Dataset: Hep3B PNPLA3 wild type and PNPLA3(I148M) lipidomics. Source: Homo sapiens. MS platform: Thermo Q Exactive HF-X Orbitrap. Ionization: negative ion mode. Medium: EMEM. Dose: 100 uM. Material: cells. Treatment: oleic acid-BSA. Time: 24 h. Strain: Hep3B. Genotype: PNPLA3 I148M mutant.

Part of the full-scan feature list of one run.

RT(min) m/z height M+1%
15.85 215.129 5.0e4 -
15.85 800.655 4.9e4 -
15.85 312.172 4.5e4 -
15.87 1399.867 2.0e5 77
15.87 1191.594 9.9e4 -
15.87 707.595 7.1e4 -
15.87 1190.770 6.5e4 -
15.88 1234.766 1.6e5 56
15.88 778.563 1.4e5 60
15.88 738.586 1.4e5 46
15.88 1353.860 1.1e5 47
15.88 670.600 9.3e4 -
15.88 789.549 4.6e4 -
15.89 654.560 3.0e5 51
15.89 681.579 2.8e5 42
15.89 746.572 1.7e5 58
15.89 691.568 1.6e5 61
15.89 1409.887 1.2e5 73
15.89 1120.775 8.7e4 -
15.89 750.626 7.2e4 -
15.89 727.600 5.7e4 -
15.89 248.953 4.1e4 -
15.91 782.653 2.1e5 67
15.91 367.265 7.9e4 -
15.91 647.466 6.9e4 -
15.91 245.983 4.9e4 -
15.91 861.595 4.6e4 -
15.92 818.629 1.9e5 51
15.92 1198.804 1.5e5 62
15.92 859.632 8.8e4 -
15.92 248.968 4.7e4 -
15.94 870.622 2.7e5 60
15.94 280.983 7.6e4 -
15.94 211.097 4.6e4 -
15.96 1222.804 1.4e5 67
15.97 916.602 1.5e5 50
15.97 954.642 1.3e5 -
15.97 928.627 1.3e5 52
15.97 842.589 4.7e4 -
15.98 742.540 5.5e4 -
